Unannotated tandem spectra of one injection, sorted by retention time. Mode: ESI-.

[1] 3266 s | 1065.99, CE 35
{905.88, 100}
{1029.81, 3}

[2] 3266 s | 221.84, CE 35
{78.90, 3}
{127.72, 3}
{137.26, 3}
{147.85, 3}
{152.94, 6}
{177.05, 16}
{179.20, 16}
{185.83, 3}
{193.07, 7}
{194.46, 3}
{203.01, 16}
{203.76, 100}
{204.85, 27}
{206.29, 24}
{218.28, 5}
{222.02, 4}

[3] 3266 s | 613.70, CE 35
{233.06, 9}
{345.40, 13}
{357.42, 11}
{409.29, 12}
{426.75, 8}
{467.02, 23}
{485.74, 14}
{498.98, 10}
{517.06, 56}
{531.62, 7}
{542.32, 11}
{543.51, 23}
{555.09, 7}
{566.57, 11}
{567.42, 63}
{568.39, 45}
{569.78, 36}
{575.03, 38}
{577.38, 64}
{578.65, 7}
{584.08, 11}
{586.88, 25}
{590.44, 63}
{591.58, 7}
{593.15, 7}
{595.28, 100}
{596.14, 24}
{596.89, 8}

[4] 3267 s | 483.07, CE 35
{213.28, 12}
{286.35, 8}
{309.00, 17}
{337.31, 11}
{339.24, 23}
{385.17, 14}
{387.24, 9}
{389.02, 46}
{392.41, 6}
{395.11, 28}
{409.49, 38}
{415.31, 26}
{421.35, 10}
{422.52, 17}
{423.21, 10}
{429.35, 21}
{436.45, 21}
{437.18, 24}
{438.64, 22}
{440.39, 14}
{445.95, 7}
{447.29, 18}
{450.98, 14}
{451.64, 10}
{464.25, 100}
{465.12, 92}
{470.53, 51}
{474.03, 57}

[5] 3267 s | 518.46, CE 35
{246.94, 9}
{330.18, 8}
{351.69, 7}
{359.12, 19}
{387.20, 6}
{403.98, 14}
{410.73, 12}
{413.56, 9}
{429.96, 18}
{443.72, 22}
{449.54, 21}
{456.61, 17}
{459.02, 21}
{464.53, 14}
{470.25, 7}
{471.99, 16}
{472.83, 21}
{473.62, 11}
{475.22, 21}
{478.31, 18}
{480.24, 17}
{482.35, 55}
{483.34, 45}
{487.11, 26}
{498.76, 10}
{499.83, 24}
{501.18, 100}
{510.08, 23}

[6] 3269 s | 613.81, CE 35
{291.01, 25}
{381.53, 6}
{383.21, 7}
{457.06, 6}
{459.20, 8}
{477.21, 13}
{514.08, 6}
{528.18, 9}
{538.27, 5}
{541.46, 31}
{551.71, 9}
{552.35, 19}
{555.39, 9}
{557.42, 18}
{560.25, 9}
{565.59, 9}
{567.15, 59}
{568.03, 38}
{569.09, 45}
{570.33, 5}
{572.21, 6}
{575.42, 22}
{582.45, 26}
{583.73, 7}
{586.56, 22}
{590.28, 26}
{595.19, 100}
{596.10, 44}

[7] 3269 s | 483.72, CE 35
{241.24, 7}
{275.28, 11}
{293.27, 7}
{311.11, 8}
{347.93, 13}
{365.45, 6}
{378.82, 10}
{382.31, 8}
{383.10, 20}
{386.16, 11}
{388.07, 25}
{392.00, 13}
{393.13, 9}
{399.37, 22}
{437.04, 81}
{438.13, 10}
{439.40, 21}
{440.95, 8}
{445.27, 10}
{445.93, 11}
{447.36, 42}
{448.27, 100}
{451.89, 12}
{455.20, 12}
{464.83, 38}
{465.98, 70}
{474.26, 22}
{474.99, 19}

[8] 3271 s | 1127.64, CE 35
{1031.16, 40}
{1066.93, 100}
{1069.40, 57}
{1105.25, 50}

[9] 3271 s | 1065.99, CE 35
{906.08, 100}
{987.58, 8}
{1043.85, 9}
{1047.21, 21}
{1048.31, 10}

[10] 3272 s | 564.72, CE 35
{220.16, 13}
{237.97, 8}
{310.17, 65}
{332.98, 10}
{419.84, 7}
{442.53, 12}
{451.94, 11}
{468.03, 36}
{469.26, 10}
{481.24, 18}
{483.39, 34}
{494.36, 9}
{497.03, 10}
{502.26, 27}
{504.47, 7}
{518.90, 43}
{520.73, 100}
{528.22, 93}
{529.45, 9}
{537.03, 17}
{541.45, 10}
{542.96, 16}
{545.91, 49}
{546.82, 23}
{554.94, 24}
{555.90, 28}
{556.58, 47}
{565.04, 25}

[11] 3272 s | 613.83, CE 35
{192.94, 28}
{203.92, 16}
{224.30, 19}
{233.18, 9}
{260.53, 23}
{479.43, 17}
{482.20, 23}
{493.41, 25}
{505.70, 58}
{516.65, 23}
{517.90, 17}
{534.31, 48}
{550.97, 27}
{552.20, 48}
{553.21, 57}
{556.96, 16}
{567.70, 36}
{568.55, 48}
{570.00, 43}
{573.19, 15}
{575.01, 51}
{580.98, 29}
{588.09, 29}
{591.48, 100}
{593.56, 16}
{595.12, 69}
{596.59, 19}
{604.34, 75}

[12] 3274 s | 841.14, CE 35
{557.50, 87}
{566.47, 45}
{639.50, 19}
{649.07, 100}
{777.14, 68}
{797.01, 51}
{822.74, 93}
{841.44, 40}

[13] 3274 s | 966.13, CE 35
{806.14, 100}
{855.63, 23}
{881.46, 19}
{918.37, 11}
{919.77, 17}
{939.66, 34}
{942.94, 19}
{943.76, 39}
{947.76, 4}
{948.48, 4}

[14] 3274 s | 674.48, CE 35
{255.98, 8}
{416.61, 9}
{423.14, 12}
{479.73, 13}
{515.14, 35}
{542.03, 25}
{562.46, 24}
{583.96, 8}
{599.22, 9}
{610.40, 34}
{612.95, 13}
{615.04, 18}
{619.89, 100}
{627.99, 34}
{629.41, 21}
{630.26, 17}
{631.25, 32}
{633.42, 84}
{638.42, 27}
{639.15, 13}
{643.61, 6}
{649.28, 5}
{654.14, 17}
{655.74, 9}
{657.20, 98}
{662.15, 13}
{664.80, 16}
{674.75, 42}

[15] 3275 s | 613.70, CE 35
{310.95, 4}
{399.20, 4}
{422.84, 6}
{451.70, 9}
{458.94, 14}
{483.26, 7}
{506.32, 11}
{517.26, 7}
{517.91, 4}
{522.04, 15}
{525.23, 8}
{543.76, 6}
{551.16, 11}
{551.83, 13}
{553.47, 5}
{556.18, 16}
{567.21, 100}
{568.28, 16}
{570.14, 4}
{570.88, 9}
{575.67, 9}
{577.56, 34}
{578.27, 4}
{582.32, 32}
{595.03, 24}
{596.25, 9}
{599.12, 4}
{613.71, 8}

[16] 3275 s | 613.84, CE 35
{381.27, 63}
{385.16, 7}
{421.14, 6}
{439.90, 12}
{441.22, 5}
{467.99, 6}
{483.22, 4}
{484.20, 10}
{496.08, 7}
{517.11, 33}
{524.21, 20}
{531.65, 5}
{549.71, 8}
{552.02, 6}
{555.30, 14}
{567.24, 70}
{568.52, 27}
{569.42, 36}
{573.14, 10}
{576.90, 44}
{588.24, 7}
{590.75, 14}
{592.02, 26}
{595.37, 100}
{596.36, 26}
{598.02, 13}
{605.01, 47}
{605.62, 14}

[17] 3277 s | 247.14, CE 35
{203.00, 1}
{211.06, 1}
{229.14, 100}
{231.03, 2}

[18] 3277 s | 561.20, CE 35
{242.99, 6}
{257.95, 4}
{361.33, 6}
{364.98, 8}
{377.32, 11}
{393.94, 7}
{402.25, 7}
{409.09, 8}
{421.38, 4}
{439.20, 6}
{459.23, 10}
{463.22, 9}
{465.17, 13}
{471.14, 4}
{473.36, 13}
{494.11, 7}
{496.78, 4}
{499.16, 4}
{502.93, 14}
{504.47, 9}
{514.95, 100}
{516.45, 22}
{518.03, 7}
{525.04, 36}
{532.12, 6}
{542.95, 92}
{544.20, 18}
{551.92, 73}

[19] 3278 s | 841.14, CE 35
{489.06, 7}
{676.23, 47}
{705.02, 6}
{741.08, 12}
{794.16, 10}
{805.42, 44}
{813.39, 15}
{817.64, 13}
{820.61, 77}
{822.66, 100}

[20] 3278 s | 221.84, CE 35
{96.25, 3}
{97.06, 6}
{107.13, 2}
{139.04, 10}
{165.84, 3}
{177.12, 11}
{178.17, 5}
{179.04, 3}
{183.13, 14}
{191.06, 8}
{201.86, 2}
{202.93, 3}
{203.84, 100}
{204.97, 2}
{206.01, 9}
{217.19, 6}

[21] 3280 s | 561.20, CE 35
{283.02, 11}
{381.25, 7}
{413.95, 7}
{422.89, 4}
{445.22, 9}
{458.93, 20}
{465.29, 5}
{472.70, 7}
{477.32, 12}
{478.91, 11}
{503.67, 10}
{508.85, 9}
{509.51, 7}
{514.30, 22}
{515.07, 71}
{515.89, 47}
{517.33, 19}
{525.11, 43}
{528.95, 16}
{531.47, 4}
{538.01, 8}
{541.38, 6}
{542.52, 57}
{543.40, 100}
{544.28, 9}
{551.97, 10}
{552.64, 35}
{561.27, 12}

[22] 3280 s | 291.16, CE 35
{148.97, 1}
{169.01, 1}
{179.09, 4}
{213.15, 8}
{229.28, 13}
{230.97, 1}
{247.09, 2}
{249.11, 2}
{254.55, 2}
{255.23, 9}
{256.00, 2}
{257.24, 2}
{259.11, 2}
{272.30, 12}
{273.23, 100}

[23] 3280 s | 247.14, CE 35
{229.08, 100}
{231.19, 4}

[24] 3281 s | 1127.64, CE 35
{1113.48, 100}

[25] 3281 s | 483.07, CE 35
{224.09, 6}
{231.22, 5}
{287.01, 5}
{312.39, 4}
{336.83, 3}
{339.34, 4}
{357.49, 25}
{365.44, 8}
{379.78, 14}
{387.25, 71}
{407.13, 35}
{413.64, 3}
{415.25, 12}
{415.95, 6}
{423.06, 8}
{436.27, 18}
{437.05, 89}
{439.14, 22}
{444.23, 23}
{446.56, 29}
{447.23, 16}
{454.97, 12}
{459.88, 36}
{463.88, 10}
{464.78, 100}
{473.50, 14}

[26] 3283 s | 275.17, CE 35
{99.07, 1}
{217.07, 1}
{228.91, 1}
{231.16, 6}
{239.34, 2}
{243.23, 1}
{257.12, 100}
{259.23, 6}

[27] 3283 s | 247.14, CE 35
{229.14, 100}
{231.20, 2}

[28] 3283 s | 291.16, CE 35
{179.02, 3}
{182.93, 2}
{194.88, 1}
{213.29, 9}
{229.15, 8}
{231.10, 1}
{247.05, 6}
{249.33, 1}
{255.24, 6}
{256.15, 1}
{270.99, 1}
{273.15, 100}
{274.26, 2}

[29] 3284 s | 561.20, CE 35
{260.99, 14}
{337.18, 13}
{414.97, 7}
{446.97, 5}
{465.33, 33}
{474.55, 8}
{477.06, 6}
{481.43, 18}
{483.26, 8}
{486.26, 6}
{499.91, 7}
{503.01, 5}
{505.15, 20}
{514.77, 67}
{515.79, 9}
{517.00, 19}
{524.79, 9}
{541.47, 16}
{543.01, 100}
{544.08, 5}
{552.12, 8}
{553.06, 18}

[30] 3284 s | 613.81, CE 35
{253.19, 17}
{263.19, 17}
{376.89, 17}
{426.01, 10}
{430.94, 9}
{460.53, 29}
{485.24, 11}
{488.81, 12}
{507.20, 9}
{510.75, 22}
{521.34, 21}
{522.05, 12}
{526.06, 12}
{541.16, 36}
{545.38, 21}
{550.11, 37}
{552.07, 14}
{558.58, 26}
{564.61, 18}
{567.22, 44}
{568.45, 44}
{569.20, 22}
{575.05, 14}
{595.03, 32}
{595.65, 100}
{596.63, 89}
{604.93, 14}
{613.77, 10}

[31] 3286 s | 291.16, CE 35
{166.86, 2}
{179.31, 1}
{213.21, 16}
{215.24, 1}
{229.11, 17}
{247.14, 2}
{255.24, 7}
{257.16, 4}
{272.10, 4}
{273.19, 100}

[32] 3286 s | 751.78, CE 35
{293.12, 10}
{524.10, 7}
{605.36, 19}
{647.32, 7}
{668.82, 17}
{683.54, 28}
{688.24, 9}
{691.81, 17}
{695.62, 12}
{704.81, 33}
{705.77, 7}
{707.27, 72}
{714.82, 13}
{719.32, 30}
{725.93, 16}
{733.10, 27}
{733.78, 49}
{734.39, 23}
{736.67, 20}
{751.50, 100}

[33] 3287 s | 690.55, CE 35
{272.78, 17}
{392.38, 23}
{535.19, 15}
{584.39, 36}
{631.61, 24}
{641.98, 19}
{643.80, 62}
{645.02, 14}
{646.13, 34}
{647.01, 36}
{650.67, 100}
{653.82, 37}
{662.02, 19}
{667.44, 76}
{671.99, 76}
{672.99, 63}
{681.27, 5}
{690.61, 12}

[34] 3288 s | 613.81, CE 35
{314.35, 17}
{337.34, 4}
{357.22, 12}
{408.18, 13}
{468.16, 54}
{502.14, 7}
{515.54, 4}
{516.85, 4}
{521.79, 24}
{544.99, 29}
{546.06, 42}
{549.23, 28}
{549.97, 7}
{555.31, 25}
{557.93, 13}
{559.98, 31}
{565.94, 71}
{566.90, 26}
{568.01, 100}
{569.90, 5}
{570.79, 15}
{577.22, 16}
{578.36, 8}
{591.11, 6}
{593.27, 16}
{594.78, 31}
{595.88, 60}

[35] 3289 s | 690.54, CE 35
{342.24, 22}
{444.56, 11}
{586.48, 36}
{589.45, 6}
{622.47, 15}
{625.61, 27}
{626.37, 8}
{643.78, 22}
{644.81, 25}
{655.15, 5}
{660.78, 8}
{666.57, 7}
{668.67, 9}
{672.05, 100}
{673.23, 50}
{675.75, 11}

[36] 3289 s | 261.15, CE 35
{199.10, 2}
{214.87, 2}
{217.01, 5}
{224.92, 2}
{243.08, 100}
{243.78, 1}
{245.14, 2}

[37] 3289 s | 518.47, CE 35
{206.95, 8}
{243.88, 14}
{313.10, 9}
{350.11, 21}
{354.93, 10}
{356.26, 12}
{375.05, 13}
{398.42, 29}
{403.35, 25}
{422.31, 13}
{427.81, 19}
{430.47, 8}
{446.26, 5}
{449.82, 18}
{458.01, 6}
{472.20, 53}
{473.47, 82}
{475.55, 9}
{478.69, 9}
{482.35, 85}
{486.80, 15}
{491.00, 41}
{491.97, 13}
{498.21, 32}
{499.75, 100}
{500.39, 9}
{501.02, 36}
{508.99, 45}

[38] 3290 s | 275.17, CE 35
{231.06, 6}
{239.20, 1}
{257.14, 100}
{259.40, 1}

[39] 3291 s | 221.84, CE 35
{110.99, 18}
{125.18, 4}
{137.03, 2}
{177.01, 35}
{179.37, 4}
{194.06, 5}
{202.91, 14}
{203.82, 100}
{204.98, 15}
{217.42, 6}
{221.85, 28}

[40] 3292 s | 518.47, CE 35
{168.84, 5}
{220.07, 6}
{375.02, 5}
{398.20, 6}
{403.96, 5}
{418.42, 12}
{438.30, 8}
{443.01, 8}
{446.51, 11}
{447.41, 16}
{454.97, 21}
{456.21, 18}
{460.04, 13}
{465.82, 27}
{471.59, 8}
{472.85, 41}
{473.58, 8}
{474.33, 13}
{482.12, 53}
{483.01, 8}
{496.37, 13}
{499.08, 17}
{500.09, 100}
{500.87, 46}
{509.04, 9}

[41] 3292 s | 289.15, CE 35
{209.20, 2}
{227.03, 3}
{229.34, 1}
{243.04, 1}
{245.13, 3}
{253.21, 13}
{271.17, 100}
{271.79, 2}
{273.24, 2}

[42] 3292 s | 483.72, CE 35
{213.08, 17}
{223.93, 8}
{308.06, 9}
{311.34, 27}
{338.10, 11}
{339.29, 26}
{345.20, 18}
{373.03, 10}
{386.25, 15}
{386.99, 23}
{388.03, 22}
{391.06, 15}
{415.90, 16}
{420.07, 21}
{435.04, 9}
{437.12, 30}
{438.29, 19}
{439.41, 32}
{440.14, 13}
{444.33, 19}
{446.18, 14}
{447.07, 12}
{448.20, 100}
{453.93, 10}
{463.75, 10}
{464.76, 33}
{465.86, 89}
{474.10, 51}

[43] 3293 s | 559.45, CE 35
{301.17, 4}
{357.37, 6}
{367.25, 5}
{396.19, 5}
{397.15, 4}
{413.22, 10}
{414.09, 6}
{426.97, 20}
{431.26, 11}
{433.13, 6}
{463.28, 7}
{485.22, 8}
{491.18, 5}
{499.95, 7}
{509.03, 7}
{513.32, 19}
{514.47, 16}
{515.46, 4}
{517.93, 7}
{524.22, 5}
{528.70, 7}
{530.02, 9}
{531.32, 4}
{532.01, 8}
{536.92, 8}
{540.73, 100}
{541.34, 23}
{549.91, 16}

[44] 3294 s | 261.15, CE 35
{199.29, 1}
{215.00, 8}
{217.08, 6}
{225.48, 1}
{234.31, 1}
{243.14, 100}
{244.00, 2}
{245.17, 4}

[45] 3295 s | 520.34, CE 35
{287.06, 19}
{290.83, 23}
{366.09, 15}
{372.23, 36}
{375.06, 27}
{382.16, 43}
{390.66, 27}
{400.12, 50}
{409.05, 28}
{410.47, 23}
{420.89, 21}
{424.50, 32}
{430.23, 37}
{434.36, 15}
{443.91, 24}
{447.07, 48}
{456.34, 19}
{457.60, 28}
{459.99, 16}
{474.25, 54}
{482.31, 30}
{484.08, 100}
{485.23, 21}
{501.18, 31}
{502.17, 98}
{502.95, 47}
{510.53, 53}
{520.02, 20}

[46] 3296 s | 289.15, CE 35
{116.84, 1}
{157.03, 1}
{188.86, 1}
{193.23, 1}
{227.40, 1}
{243.03, 1}
{245.14, 3}
{253.18, 13}
{255.29, 4}
{261.23, 2}
{265.53, 2}
{271.24, 100}
{273.17, 3}

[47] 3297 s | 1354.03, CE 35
{1289.27, 100}

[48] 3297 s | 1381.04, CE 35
{1362.84, 100}

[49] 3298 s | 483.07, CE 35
{213.04, 15}
{255.24, 33}
{265.34, 15}
{290.99, 29}
{296.06, 52}
{298.21, 32}
{311.24, 28}
{336.71, 11}
{342.13, 74}
{353.02, 18}
{366.91, 12}
{393.03, 33}
{399.27, 21}
{415.15, 11}
{420.05, 93}
{421.41, 14}
{423.23, 29}
{424.21, 38}
{436.28, 86}
{437.16, 62}
{439.11, 88}
{439.87, 39}
{450.94, 63}
{452.91, 100}
{465.33, 98}
{466.20, 44}
{474.02, 69}
{482.85, 74}

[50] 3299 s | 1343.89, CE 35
{1080.17, 17}
{1314.51, 100}
{1325.66, 49}

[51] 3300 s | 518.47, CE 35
{172.05, 17}
{224.76, 12}
{274.27, 13}
{290.13, 5}
{350.29, 8}
{351.17, 4}
{372.42, 25}
{413.09, 32}
{416.06, 21}
{421.31, 37}
{422.37, 16}
{430.07, 68}
{440.14, 19}
{442.71, 10}
{454.89, 27}
{455.95, 17}
{460.21, 13}
{460.92, 20}
{472.12, 100}
{473.07, 29}
{482.11, 56}
{483.25, 31}
{487.06, 32}
{493.31, 4}
{495.64, 43}
{500.14, 32}
{500.80, 9}
{518.60, 5}

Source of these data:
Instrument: LTQ-FT (Thermo Fisher Scientific)
This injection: blank or medium control
Dataset: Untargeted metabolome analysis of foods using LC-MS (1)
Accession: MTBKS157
